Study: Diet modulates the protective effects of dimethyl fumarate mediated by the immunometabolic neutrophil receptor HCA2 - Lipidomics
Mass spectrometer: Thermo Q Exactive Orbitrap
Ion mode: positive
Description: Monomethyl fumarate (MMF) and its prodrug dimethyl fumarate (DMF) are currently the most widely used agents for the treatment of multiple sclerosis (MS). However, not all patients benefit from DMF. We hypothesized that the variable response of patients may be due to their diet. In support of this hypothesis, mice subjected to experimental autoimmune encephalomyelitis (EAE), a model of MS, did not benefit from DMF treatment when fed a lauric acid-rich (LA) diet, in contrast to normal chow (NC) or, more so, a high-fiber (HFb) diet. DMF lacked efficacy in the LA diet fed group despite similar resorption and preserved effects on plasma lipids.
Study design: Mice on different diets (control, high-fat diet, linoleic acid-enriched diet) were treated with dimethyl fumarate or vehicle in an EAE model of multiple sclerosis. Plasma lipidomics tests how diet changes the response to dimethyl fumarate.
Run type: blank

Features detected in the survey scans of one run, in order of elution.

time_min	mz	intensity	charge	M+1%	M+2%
20.89	869.700	5.9e4	-	-	-
20.89	521.455	4.6e4	-	-	-
20.91	2171.572	2.4e5	-	-	-
20.91	1097.823	1.3e5	-	-	-
20.91	831.682	1.2e5	-	-	-
20.91	413.265	1.1e5	-	-	-
20.91	924.823	8.0e4	-	-	-
20.91	371.162	7.1e4	-	-	-
20.91	595.509	6.4e4	-	-	-
20.91	938.841	4.8e4	-	-	-
20.93	2105.607	1.9e5	1	142	-
20.93	1017.847	1.3e5	1	60	-
20.93	502.887	9.3e4	-	-	-
20.93	2104.602	8.8e4	-	-	-
20.93	783.725	7.0e4	-	-	-
20.93	583.878	6.0e4	-	-	-
20.93	773.662	5.3e4	-	-	-
20.93	937.830	4.4e4	-	-	-
20.93	1032.771	4.1e4	-	-	-
20.96	945.771	9.7e4	-	-	-
20.96	526.932	7.4e4	-	-	-
20.96	509.456	7.2e4	-	-	-
20.96	589.517	5.3e4	-	-	-
20.96	883.710	4.8e4	-	-	-
20.98	893.755	2.5e5	1	51	-
20.98	786.765	9.2e4	-	-	-
20.98	764.782	9.1e4	-	-	-
20.98	959.826	8.7e4	-	-	-
20.98	806.722	7.4e4	-	-	-
20.98	753.612	6.7e4	-	-	-
20.98	720.864	5.8e4	-	-	-
20.98	645.597	5.4e4	-	-	-
20.98	785.698	3.9e4	-	-	-
21.01	2179.628	1.6e5	1	159	-
21.01	685.435	8.5e4	-	-	-
21.01	673.628	6.8e4	-	-	-
21.01	915.820	6.1e4	-	-	-
21.01	954.876	5.9e4	-	-	-
21.01	394.346	4.7e4	-	-	-
21.01	792.706	4.7e4	-	-	-
21.03	940.816	2.2e5	-	-	-
21.03	2253.649	1.6e5	1	140	-
21.03	607.544	7.3e4	-	-	-
21.03	606.608	6.8e4	-	-	-
21.03	493.459	5.8e4	-	-	-
21.03	930.775	5.1e4	-	-	-
21.03	651.570	4.8e4	-	-	-
21.03	932.790	4.8e4	-	-	-
21.03	747.701	4.7e4	-	-	-
21.03	811.718	4.5e4	-	-	-
21.03	472.901	4.4e4	-	-	-
21.03	547.471	3.6e4	-	-	-
21.03	647.652	3.4e4	-	-	-
21.06	1052.885	2.2e5	1	100	-
21.06	845.493	7.5e4	-	-	-
21.06	807.724	7.1e4	-	-	-
21.06	944.840	7.1e4	-	-	-
21.06	371.240	5.7e4	-	-	-
21.06	918.814	5.5e4	-	-	-
21.06	810.613	4.5e4	-	-	-
21.06	494.482	3.8e4	-	-	-
21.09	845.698	1.9e5	1	53	-
21.09	2328.667	1.9e5	1	132	-
21.09	923.744	1.7e5	1	55	-
21.09	1714.505	7.6e4	-	-	-
21.09	780.707	6.1e4	1	76	-
21.09	758.221	5.8e4	-	-	-
21.09	975.760	5.6e4	-	-	-
21.09	623.540	4.7e4	-	-	-
21.09	617.620	4.3e4	-	-	-
21.09	505.440	3.4e4	-	-	-
21.11	2402.681	1.7e5	1	121	-
21.11	897.729	1.3e5	1	52	-
21.11	871.714	1.2e5	1	75	-
21.11	276.195	1.1e5	-	-	-
21.11	909.724	6.8e4	-	-	-
21.11	919.816	5.7e4	-	-	-
21.11	919.772	5.2e4	-	-	-
21.11	633.614	5.0e4	-	-	-
21.11	645.651	4.9e4	-	-	-
21.11	391.284	4.5e4	-	-	-
21.11	788.680	4.4e4	-	-	-
21.11	546.830	4.3e4	-	-	-
21.11	797.662	3.7e4	-	-	-
21.11	793.708	3.1e4	-	-	-
21.14	2462.650	2.4e5	1	156	-
21.14	855.777	1.6e5	1	55	-
21.14	2406.681	1.6e5	-	-	-
21.14	473.361	8.2e4	-	-	-
21.14	701.660	8.1e4	-	-	-
21.14	420.884	7.9e4	-	-	-
21.14	685.204	4.7e4	-	-	-
21.16	1041.845	2.1e5	1	91	36
21.16	2476.708	1.4e5	1	112	-
21.16	906.825	9.8e4	-	-	-
21.16	691.639	7.9e4	-	-	-
21.16	635.576	7.4e4	-	-	-
21.16	911.726	5.4e4	-	-	-
21.16	529.907	4.9e4	-	-	-
21.16	708.847	3.6e4	-	-	-
21.18	964.831	1.8e5	1	63	31
21.18	2535.668	1.1e5	-	-	-
21.18	933.789	1.1e5	1	67	-
21.18	720.866	5.9e4	-	-	-
21.18	757.724	5.6e4	-	-	-
21.18	447.903	5.4e4	-	-	-
21.18	610.184	4.5e4	-	-	-
21.18	787.714	4.3e4	-	-	-
21.20	928.834	2.0e5	1	62	-
21.20	2553.728	1.5e5	-	-	-
21.20	2609.687	1.2e5	1	145	-
21.20	2550.722	9.5e4	-	-	-
21.20	950.873	5.8e4	-	-	-
21.20	870.858	3.7e4	-	-	-
21.20	465.428	3.5e4	-	-	-
21.20	655.852	3.3e4	-	-	-
21.22	821.739	2.0e5	-	-	-
21.22	1034.874	1.7e5	-	-	-
21.22	2627.738	1.5e5	1	65	-
21.22	2624.740	1.1e5	-	-	-
21.22	689.676	6.5e4	-	-	-
21.22	692.642	4.7e4	-	-	-
21.22	813.786	4.5e4	-	-	-
21.22	605.583	3.4e4	-	-	-
21.24	2686.706	1.7e5	1	92	88
21.24	1019.864	1.5e5	-	-	-
21.24	2684.709	1.3e5	-	-	-
21.24	591.533	1.1e5	-	-	-
21.24	622.892	7.0e4	-	-	-
21.24	695.572	5.8e4	-	-	-
21.24	859.714	5.5e4	-	-	-
21.24	677.664	4.8e4	-	-	-
21.24	472.902	4.1e4	-	-	-
21.27	916.834	1.5e5	1	81	-
21.27	2701.760	1.2e5	1	60	-
21.27	2699.763	8.5e4	-	-	-
21.27	912.814	5.3e4	-	-	-
21.27	959.653	3.5e4	-	-	-
21.29	661.668	2.3e5	1	47	-
21.29	921.789	7.7e4	1	46	-
21.29	2773.777	7.6e4	1	117	108
21.29	621.600	5.9e4	-	-	-
21.29	792.816	4.2e4	-	-	-
21.29	885.634	4.0e4	-	-	-
21.29	814.795	3.8e4	-	-	-
21.32	973.805	1.4e5	1	96	26
21.32	2834.749	1.2e5	1	93	85
21.32	1146.984	1.1e5	-	-	-
21.32	2832.751	8.2e4	-	-	-
21.32	2848.791	8.0e4	1	102	-
21.32	1426.392	6.8e4	-	-	-
21.32	813.731	6.0e4	-	-	-
21.32	709.825	4.1e4	-	-	-
21.32	1151.941	3.4e4	-	-	-
21.34	2908.764	1.1e5	-	-	-
21.34	2910.759	9.6e4	-	-	-
21.34	776.834	3.2e4	-	-	-
21.34	357.146	2.9e4	-	-	-
21.37	839.748	1.1e5	1	47	-
21.37	834.792	6.4e4	-	-	-
21.37	1122.000	5.2e4	-	-	-
21.37	785.755	4.1e4	-	-	-
21.37	461.919	3.6e4	-	-	-
21.39	563.539	6.8e4	-	-	-
21.39	884.632	4.4e4	-	-	-
21.39	645.598	3.8e4	-	-	-
21.42	935.804	2.0e5	1	70	-
21.42	1537.923	9.5e4	-	-	-
21.42	873.730	7.5e4	-	-	-
21.42	1538.417	6.5e4	-	-	-
21.42	515.891	4.8e4	-	-	-
21.42	968.772	3.9e4	-	-	-
21.42	874.865	3.6e4	-	-	-
21.42	703.716	3.5e4	-	-	-
21.42	691.704	3.5e4	-	-	-
21.42	801.858	3.5e4	-	-	-
21.44	947.808	1.8e5	1	71	-
21.44	925.762	1.3e5	1	63	-
21.44	1574.429	9.5e4	-	-	-
21.44	1574.931	8.0e4	-	-	-
21.44	1618.463	8.0e4	2	130	-
21.44	523.452	5.8e4	-	-	-
21.44	946.856	4.4e4	-	-	-
21.44	956.941	4.2e4	-	-	-
21.44	733.869	4.1e4	-	-	-
21.44	962.827	3.6e4	-	-	-
21.44	339.345	3.6e4	-	-	-
21.44	995.791	3.5e4	-	-	-
21.44	723.841	3.2e4	-	-	-
21.44	385.178	3.2e4	-	-	-
21.47	987.819	2.0e5	1	94	26
21.47	1025.850	1.1e5	1	87	-
21.47	1612.436	8.5e4	-	-	-
21.47	827.746	5.8e4	-	-	-
21.47	857.865	5.4e4	-	-	-
21.47	645.652	4.9e4	-	-	-
21.47	915.827	4.7e4	-	-	-
21.47	614.819	4.3e4	-	-	-
21.47	730.695	4.3e4	-	-	-
21.47	617.566	3.8e4	-	-	-
21.47	643.528	3.3e4	-	-	-
21.47	551.540	3.3e4	-	-	-
21.50	1692.983	8.7e4	1	68	-
21.50	577.553	7.0e4	-	-	-
21.50	719.671	6.2e4	-	-	-
21.50	1647.950	5.4e4	1	133	-
21.50	407.141	4.4e4	-	-	-
21.50	717.707	4.0e4	-	-	-
21.50	1042.801	2.8e4	-	-	-
21.52	551.483	1.0e5	1	49	-
21.52	941.958	1.0e5	-	-	-
21.52	957.954	9.0e4	-	-	-
21.52	545.456	8.7e4	-	-	-
21.52	1766.999	8.6e4	-	-	-
21.52	579.514	8.2e4	-	-	-
21.52	956.866	7.3e4	1	63	-
21.52	1687.457	6.4e4	-	-	-
21.52	848.808	5.0e4	-	-	-
21.52	962.948	4.5e4	-	-	-
21.52	958.652	4.1e4	-	-	-
21.52	490.426	3.7e4	-	-	-
21.52	310.235	3.5e4	-	-	-
21.52	1114.774	3.5e4	-	-	-
21.52	575.503	3.5e4	-	-	-
21.52	694.832	3.2e4	-	-	-
21.52	747.767	3.2e4	-	-	-
21.52	624.236	3.2e4	-	-	-
21.52	584.891	2.9e4	-	-	-
21.52	538.508	2.8e4	-	-	-
21.54	1115.958	2.2e5	1	85	35
21.54	913.927	1.1e5	-	-	-
21.54	692.834	1.0e5	-	-	-
21.54	1723.966	9.9e4	-	-	-
21.54	1077.882	8.9e4	1	89	-
21.54	910.868	8.7e4	-	-	-
21.54	1722.465	8.3e4	2	109	-
21.54	785.609	7.8e4	-	-	-
21.54	1724.463	6.0e4	-	-	-
21.54	678.617	5.9e4	-	-	-
21.54	964.785	4.2e4	-	-	-
21.54	682.806	3.3e4	-	-	-
21.54	887.909	3.1e4	-	-	-
21.54	777.812	2.8e4	-	-	-
21.56	1760.976	9.1e4	-	-	-
21.56	593.549	8.8e4	1	45	-
21.56	1759.475	8.5e4	1	98	-
21.56	1803.510	8.0e4	-	-	-
21.56	944.866	7.9e4	1	93	-
21.56	1069.880	7.2e4	-	-	-
21.56	902.894	6.4e4	-	-	-
21.56	539.446	5.4e4	-	-	-
21.56	701.715	4.6e4	-	-	-
21.56	651.572	4.1e4	-	-	-
21.56	838.645	3.7e4	-	-	-
21.56	758.727	3.5e4	-	-	-
21.56	1054.089	3.4e4	-	-	-
21.56	558.857	3.0e4	-	-	-
21.58	923.806	1.6e5	-	-	-
21.58	1001.836	1.5e5	-	-	-
21.58	1842.023	8.3e4	-	-	-
21.58	1877.523	7.2e4	2	132	-
21.58	1795.982	6.8e4	2	130	-
21.58	1840.520	6.6e4	1	135	-
21.58	608.548	3.5e4	-	-	-
21.61	929.922	9.9e4	1	73	-
21.61	1835.493	9.1e4	1	53	-
21.61	1951.548	8.9e4	-	-	-
21.61	1915.036	8.4e4	1	103	-
21.61	867.779	8.0e4	1	59	-
21.61	1832.996	7.7e4	2	162	-
21.61	1914.540	7.4e4	1	103	-
21.61	317.191	6.8e4	-	-	-
21.61	888.841	3.7e4	-	-	-
21.61	912.664	3.5e4	-	-	-
21.61	971.951	3.3e4	-	-	-
21.63	1310.248	1.7e5	1	96	-
21.63	666.618	1.4e5	1	46	-
21.63	1872.501	9.5e4	-	-	-
21.63	1306.297	9.2e4	-	-	-
21.63	1871.007	9.0e4	1	130	77
21.63	1870.507	8.8e4	-	-	-
21.63	1991.053	8.7e4	-	-	-
21.63	1988.559	6.6e4	2	145	-
21.63	862.822	6.3e4	1	66	-
21.63	815.747	5.8e4	-	-	-
21.63	565.555	5.7e4	-	-	-
21.63	873.862	5.0e4	-	-	-
21.63	1869.503	4.2e4	-	-	-
21.63	719.738	3.7e4	-	-	-
21.65	1908.515	1.1e5	-	-	-
21.65	841.762	1.0e5	1	55	-
21.65	924.809	8.1e4	-	-	-
21.65	2026.068	7.8e4	1	139	-
21.65	836.808	7.7e4	-	-	-
21.65	2025.564	7.1e4	1	133	-
21.65	1910.014	6.5e4	-	-	-
21.65	652.878	3.7e4	-	-	-
21.65	383.330	3.1e4	-	-	-
21.67	1946.021	1.2e5	1	58	-
21.67	914.823	1.2e5	-	-	-
21.67	1015.852	1.2e5	1	83	32
21.67	2101.081	1.1e5	-	-	-
21.67	969.990	8.7e4	1	66	-
21.67	998.023	7.5e4	-	-	-
21.67	993.070	4.2e4	-	-	-
21.67	930.777	3.6e4	-	-	-
21.67	955.939	3.5e4	-	-	-
21.67	709.825	3.4e4	-	-	-
21.70	2019.536	1.4e5	-	-	-
21.70	608.569	1.2e5	-	-	-
21.70	580.537	1.2e5	-	-	-
21.70	2101.582	1.0e5	-	-	-
21.70	2137.090	1.0e5	-	-	-
21.70	2136.591	9.3e4	-	-	-
21.70	2139.586	8.6e4	-	-	-
21.70	537.506	7.7e4	-	-	-
21.70	913.890	6.9e4	-	-	-
21.70	494.483	5.5e4	-	-	-
21.70	830.860	4.6e4	-	-	-
21.70	1026.054	4.2e4	-	-	-
21.70	1042.050	3.8e4	-	-	-
21.70	899.876	3.2e4	-	-	-
21.73	2019.038	1.2e5	-	-	-
21.73	2021.040	1.0e5	-	-	-
21.73	939.828	9.3e4	-	-	-
21.73	960.887	5.5e4	-	-	-
21.73	915.938	3.3e4	-	-	-
21.75	963.836	7.7e4	-	-	-
21.75	926.823	7.1e4	-	-	-
21.75	886.902	5.8e4	-	-	-
21.99	465.447	2.0e5	-	-	-
22.02	475.130	1.4e5	-	-	-
22.02	579.515	1.3e5	-	-	-
22.02	1572.466	1.2e5	-	-	-
22.02	987.912	1.1e5	-	-	-
22.02	908.777	8.4e4	-	-	-
22.02	877.804	8.1e4	-	-	-
22.02	473.400	7.4e4	-	-	-
22.02	651.865	7.3e4	-	-	-
22.02	593.569	7.3e4	-	-	-
22.02	918.812	6.1e4	-	-	-
22.02	579.571	5.5e4	-	-	-
22.04	488.873	1.1e5	-	-	-
22.04	834.755	8.7e4	-	-	-
22.04	830.862	7.9e4	-	-	-
22.04	925.888	7.6e4	-	-	-
22.04	1361.355	7.1e4	-	-	-
22.04	434.901	6.9e4	-	-	-
22.04	848.770	6.0e4	-	-	-
22.04	1359.358	5.7e4	-	-	-
22.04	537.487	5.7e4	-	-	-
22.04	621.601	5.4e4	-	-	-
22.04	787.842	5.4e4	-	-	-
22.04	472.903	4.6e4	-	-	-
22.04	930.846	4.1e4	-	-	-
22.04	794.724	4.0e4	-	-	-
22.04	589.537	3.9e4	-	-	-
22.06	972.836	1.9e5	1	65	-
22.06	570.876	1.1e5	-	-	-
22.06	796.740	5.7e4	-	-	-
22.06	851.789	5.6e4	-	-	-
22.06	838.787	4.5e4	-	-	-
22.08	551.484	9.0e4	1	53	-
22.08	1326.279	4.7e4	1	110	-
22.08	827.712	3.5e4	-	-	-
22.11	915.936	4.7e4	-	-	-
22.11	371.163	4.5e4	-	-	-
22.11	493.461	4.3e4	-	-	-
22.11	832.801	4.0e4	-	-	-
22.11	956.943	2.6e4	-	-	-
22.13	1000.927	6.6e4	1	96	-
22.13	610.185	3.5e4	-	-	-
22.13	845.803	3.2e4	-	-	-
22.13	966.041	3.1e4	-	-	-
22.15	979.867	1.3e5	1	69	-
22.15	607.547	6.5e4	1	42	-
22.15	677.643	4.4e4	-	-	-
22.15	595.511	4.3e4	-	-	-
22.15	757.780	3.5e4	-	-	-
22.15	954.758	2.8e4	-	-	-
22.15	651.574	2.7e4	-	-	-
22.15	864.803	2.7e4	-	-	-
22.15	676.866	2.6e4	-	-	-
22.15	563.467	2.6e4	-	-	-
22.18	747.704	3.5e4	-	-	-
22.18	1321.988	3.1e4	-	-	-
22.18	925.968	2.5e4	-	-	-
22.18	1004.998	2.5e4	-	-	-
22.18	1059.795	2.1e4	-	-	-
22.20	1019.900	4.2e4	-	-	-
22.20	871.808	4.1e4	-	-	-
22.20	859.819	3.5e4	-	-	-
22.20	643.530	3.0e4	-	-	-
22.23	1066.965	4.1e4	1	82	-
22.25	901.893	9.5e4	-	-	-
22.25	1014.944	8.0e4	1	68	-
22.25	899.880	3.3e4	-	-	-
22.25	1196.779	2.5e4	-	-	-
22.27	993.885	1.2e5	1	69	-
22.27	869.847	7.2e4	-	-	-
